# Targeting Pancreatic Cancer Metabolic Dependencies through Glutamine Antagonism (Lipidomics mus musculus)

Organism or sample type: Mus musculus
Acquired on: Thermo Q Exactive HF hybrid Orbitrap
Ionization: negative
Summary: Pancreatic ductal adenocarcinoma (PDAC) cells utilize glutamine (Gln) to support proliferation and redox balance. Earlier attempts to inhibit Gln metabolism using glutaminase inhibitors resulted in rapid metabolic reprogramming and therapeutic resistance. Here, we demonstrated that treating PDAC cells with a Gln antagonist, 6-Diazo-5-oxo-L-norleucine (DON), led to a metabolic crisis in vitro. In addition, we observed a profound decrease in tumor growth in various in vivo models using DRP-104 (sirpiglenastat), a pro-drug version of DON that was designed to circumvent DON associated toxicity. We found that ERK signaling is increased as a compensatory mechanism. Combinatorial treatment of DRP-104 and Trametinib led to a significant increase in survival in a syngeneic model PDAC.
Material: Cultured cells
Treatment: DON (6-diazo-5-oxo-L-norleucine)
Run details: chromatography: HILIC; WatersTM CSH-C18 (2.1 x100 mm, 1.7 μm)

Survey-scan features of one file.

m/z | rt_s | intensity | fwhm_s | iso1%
1450.1322 | 685 | 7.7e3 | 5 | 121
1065.5440 | 685 | 7.4e3 | 8 | -
1089.5935 | 685 | 7.2e3 | 8 | 90
1039.8040 | 685 | 7.0e3 | 9 | -
616.4714 | 685 | 6.9e3 | 9 | -
972.5010 | 685 | 6.9e3 | 18 | -
889.4979 | 685 | 6.7e3 | 9 | -
558.3288 | 685 | 6.7e3 | 19 | -
432.9534 | 685 | 6.4e3 | 18 | -
903.5931 | 685 | 6.3e3 | 6 | -
1007.5906 | 687 | 2.0e4 | 10 | 74
903.5135 | 687 | 2.0e4 | 12 | -
983.5463 | 687 | 1.2e4 | 12 | 47
905.5546 | 687 | 1.1e4 | 9 | -
795.4959 | 687 | 1.0e4 | 12 | -
857.4868 | 687 | 9.4e3 | 9 | 46
797.4934 | 687 | 7.3e3 | 9 | -
1441.1059 | 687 | 7.2e3 | 5 | -
588.5112 | 687 | 6.7e3 | 18 | -
1055.5459 | 687 | 6.5e3 | 8 | -
942.4629 | 687 | 6.3e3 | 9 | -
955.5156 | 687 | 6.0e3 | 8 | -
748.5506 | 688 | 2.1e4 | 6 | 41
879.4963 | 688 | 6.0e3 | 8 | -
943.5531 | 690 | 2.3e4 | 17 | 62
695.3129 | 690 | 9.2e3 | 19 | -
1025.5570 | 690 | 8.0e3 | 17 | 59
389.2909 | 690 | 6.1e3 | 10 | -
449.3124 | 692 | 4.9e4 | 22 | 20
553.8749 | 692 | 3.0e4 | 6 | -
419.3198 | 692 | 2.9e4 | 19 | 28
864.5588 | 692 | 1.2e4 | 11 | -
577.4149 | 692 | 1.2e4 | 12 | -
612.3943 | 692 | 1.1e4 | 17 | -
420.9653 | 692 | 1.1e4 | 41 | 83
370.1694 | 692 | 9.4e3 | 12 | -
539.8594 | 692 | 9.3e3 | 4 | -
619.4617 | 692 | 7.7e3 | 14 | -
530.9997 | 692 | 6.9e3 | 17 | -
479.2651 | 692 | 6.5e3 | 13 | -
946.5286 | 692 | 6.4e3 | 10 | -
584.9718 | 692 | 6.3e3 | 16 | -
352.2129 | 693 | 4.9e4 | 9 | 26
358.1511 | 693 | 3.5e4 | 15 | 16
394.1481 | 693 | 3.4e4 | 8 | 15
394.2628 | 693 | 2.7e4 | 9 | 17
472.2402 | 693 | 2.6e4 | 10 | 18
366.9933 | 693 | 2.3e4 | 110 | -
409.2446 | 693 | 2.2e4 | 9 | -
494.2216 | 693 | 1.9e4 | 8 | 48
455.0137 | 693 | 1.8e4 | 16 | -
782.4960 | 693 | 1.7e4 | 9 | 48
615.5392 | 693 | 1.5e4 | 19 | 48
403.3067 | 693 | 1.5e4 | 15 | -
373.0450 | 693 | 1.3e4 | 21 | -
501.2424 | 693 | 1.2e4 | 12 | -
516.9839 | 693 | 1.2e4 | 16 | -
352.9779 | 693 | 1.1e4 | 276 | -
469.2656 | 693 | 1.1e4 | 18 | -
407.2833 | 693 | 1.1e4 | 17 | -
463.0123 | 693 | 1.1e4 | 12 | -
351.1813 | 693 | 9.8e3 | 12 | -
515.2576 | 693 | 8.9e3 | 15 | -
772.5505 | 693 | 8.9e3 | 9 | -
371.0657 | 693 | 8.4e3 | 15 | -
447.0638 | 693 | 8.3e3 | 21 | -
378.1532 | 693 | 7.8e3 | 15 | -
569.2297 | 693 | 7.4e3 | 18 | -
630.3690 | 693 | 7.3e3 | 12 | -
358.9457 | 693 | 6.8e3 | 10 | -
700.4931 | 693 | 6.8e3 | 9 | -
544.3130 | 693 | 6.8e3 | 14 | -
864.4996 | 693 | 6.6e3 | 6 | -
482.9862 | 693 | 6.6e3 | 13 | -
469.2113 | 693 | 6.2e3 | 5 | -
832.5331 | 694 | 6.3e4 | 9 | 54
767.5198 | 694 | 4.7e4 | 8 | 41
373.0104 | 694 | 3.8e4 | 14 | -
928.5528 | 694 | 3.2e4 | 8 | -
445.3538 | 694 | 2.6e4 | 17 | 32
445.2215 | 694 | 2.5e4 | 8 | 19
641.4460 | 694 | 2.2e4 | 9 | 48
448.9966 | 694 | 2.1e4 | 14 | -
434.9808 | 694 | 2.1e4 | 70 | 17
802.4913 | 694 | 2.1e4 | 9 | 34
455.2504 | 694 | 1.8e4 | 6 | -
387.0263 | 694 | 1.8e4 | 10 | -
417.3222 | 694 | 1.4e4 | 13 | 26
690.5085 | 694 | 1.4e4 | 9 | 43
823.5074 | 694 | 1.3e4 | 8 | 54
900.5207 | 694 | 1.3e4 | 9 | 52
487.2266 | 694 | 1.3e4 | 12 | -
393.2942 | 694 | 1.2e4 | 23 | -
855.5380 | 694 | 1.2e4 | 16 | 64
920.6327 | 694 | 1.2e4 | 10 | 74
350.9355 | 694 | 1.1e4 | 31 | -
523.0010 | 694 | 1.1e4 | 12 | -
658.3999 | 694 | 1.0e4 | 18 | -
561.3032 | 694 | 9.5e3 | 13 | -
890.4918 | 694 | 9.3e3 | 7 | -
